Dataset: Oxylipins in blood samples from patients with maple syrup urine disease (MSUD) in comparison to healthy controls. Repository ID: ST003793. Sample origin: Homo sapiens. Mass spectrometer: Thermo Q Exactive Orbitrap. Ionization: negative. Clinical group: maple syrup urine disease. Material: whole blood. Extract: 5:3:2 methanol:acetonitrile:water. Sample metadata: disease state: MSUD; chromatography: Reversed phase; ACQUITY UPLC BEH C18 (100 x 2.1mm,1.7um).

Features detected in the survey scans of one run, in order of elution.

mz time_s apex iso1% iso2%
686.367 336 1.4e5 41 -
131.076 336 9.9e4 - -
718.394 336 8.1e4 48 -
624.225 336 6.2e4 - -
539.432 336 5.1e5 39 7
563.335 336 3.4e5 47 -
744.446 336 1.8e5 31 -
747.530 336 1.7e5 50 15
538.315 336 1.3e5 25 -
507.313 336 6.2e4 - -
591.463 337 1.2e5 43 -
582.295 337 1.0e5 55 -
750.420 337 7.0e4 - -
636.352 338 5.8e5 36 9
606.378 338 5.3e5 30 7
134.893 338 3.9e5 - -
674.368 338 3.1e5 40 -
786.493 338 2.3e5 47 -
757.414 338 1.9e5 45 -
347.220 338 1.9e5 18 -
640.398 338 1.6e5 31 -
650.332 338 1.5e5 36 -
552.367 338 1.4e5 35 -
788.507 338 1.3e5 45 -
136.890 338 1.2e5 - -
419.257 338 9.8e4 - -
794.498 338 9.7e4 55 -
548.335 338 8.3e4 - -
696.409 338 8.0e4 45 -
437.290 338 7.2e4 - -
654.362 338 7.0e4 - -
683.340 338 6.8e4 - -
383.317 338 6.7e4 - -
614.347 338 5.8e4 - -
759.530 338 5.8e4 - -
745.504 338 5.7e4 - -
135.893 338 5.5e4 - -
467.374 338 5.0e5 34 4
325.238 338 4.5e5 20 -
559.473 338 2.2e5 49 -
678.363 338 1.9e5 34 -
479.283 338 1.5e5 30 -
715.368 338 1.3e5 - -
678.435 338 8.3e4 - -
674.403 338 5.5e4 - -
634.336 338 1.5e5 40 -
662.368 338 6.8e4 - -
550.315 339 2.0e5 32 -
285.244 339 1.8e5 18 -
680.342 339 1.5e5 32 -
644.393 339 1.1e5 - -
421.272 339 8.0e4 27 -
722.462 339 4.2e5 38 10
694.393 339 2.1e5 35 -
682.357 339 1.2e5 - -
554.383 339 4.9e5 30 6
445.332 339 3.9e5 29 -
700.384 339 3.7e5 39 10
473.282 339 3.6e5 29 8
784.477 339 2.2e5 42 -
562.351 339 1.9e5 30 -
581.288 339 1.0e5 71 -
580.362 339 8.0e4 - -
465.358 339 7.1e4 38 -
760.404 339 5.6e4 39 -
710.425 340 3.1e5 40 13
652.347 340 1.3e5 33 -
582.378 340 9.8e4 37 -
433.332 340 7.6e4 31 -
721.466 340 6.4e4 - -
299.259 340 2.6e5 19 -
686.368 340 1.4e5 - -
349.260 340 1.3e5 22 -
762.420 340 6.6e4 40 -
539.432 342 2.2e5 34 7
708.373 342 9.3e4 40 -
676.383 342 8.1e4 37 -
739.368 342 6.3e4 41 -
267.233 342 4.5e5 17 -
466.331 342 1.9e5 29 -
341.306 342 1.3e5 24 -
390.269 342 7.3e4 23 -
490.330 342 7.3e4 24 -
551.299 342 7.1e4 34 -
329.249 343 4.6e5 23 3
664.383 343 3.1e5 33 7
688.383 343 2.3e5 36 -
648.352 343 1.2e5 36 -
590.383 343 1.1e5 35 -
393.301 343 1.0e5 27 -
692.378 343 2.7e5 38 -
479.374 343 8.2e4 32 -
525.380 343 6.5e4 27 -
493.390 343 5.8e4 36 -
678.399 344 1.3e5 35 9
447.349 344 1.1e5 30 -
313.239 344 1.0e5 16 -
768.482 344 8.4e4 43 -
593.479 345 4.4e5 38 -
700.384 345 2.5e5 37 20
772.514 345 1.6e5 43 13
746.499 345 1.2e5 39 11
299.259 346 2.5e5 18 -
301.238 346 7.6e4 18 -
535.304 346 6.4e4 27 -
770.498 347 1.4e5 40 -
425.364 347 1.0e5 23 -
511.473 347 7.0e4 34 -
449.364 347 6.5e4 31 -
437.267 347 1.4e5 23 -
796.514 347 1.4e5 49 -
798.529 347 8.2e4 47 -
537.489 347 7.3e4 47 -
563.504 347 7.0e4 37 -
573.452 347 6.5e4 41 -
389.291 348 4.8e5 23 4
595.494 348 4.0e5 38 8
327.254 348 1.2e5 19 -
495.406 348 5.7e4 36 -
307.264 349 2.0e5 20 -
575.468 349 6.6e4 49 -
780.519 349 5.9e4 45 -
269.249 350 1.8e5 19 -
754.503 350 7.5e4 43 -
691.504 351 6.9e4 38 -
717.519 352 1.2e5 45 11
782.534 352 6.1e4 41 19
391.307 352 2.1e5 24 4
309.280 352 1.5e5 22 2
557.458 353 1.1e5 41 -
745.551 354 2.9e5 47 -
719.535 354 2.4e5 40 11
762.508 355 1.1e5 48 -
738.508 357 1.0e5 50 -
764.524 357 1.0e5 45 -
748.529 358 1.1e5 49 -
740.524 358 8.9e4 40 -
747.566 358 8.8e4 43 11
714.508 358 6.8e4 44 -
722.514 358 8.6e4 45 16
766.539 359 8.6e4 45 16
716.524 360 9.4e4 40 9
742.540 360 6.2e4 47 -
750.545 361 1.9e5 48 18
778.576 362 6.8e4 45 -
115.919 368 6.7e4 - -
719.466 372 1.3e5 41 -
721.482 373 3.3e5 50 -
669.451 373 5.5e4 39 -
116.927 373 6.4e4 - -
697.481 374 3.9e5 41 9
723.497 376 4.9e5 44 -
749.513 376 9.0e4 45 -
116.927 376 6.1e4 - -
673.482 378 5.6e5 42 10
699.497 378 3.9e5 43 -
782.498 379 7.0e4 50 -
725.510 379 6.0e4 48 -
784.514 379 1.8e5 49 -
701.513 382 1.3e5 44 11
760.514 383 1.5e5 43 11
116.927 392 6.7e4 - -
116.927 396 8.3e4 - -
116.927 403 9.2e4 - -
116.927 412 9.4e4 - -
116.927 417 9.7e4 - -
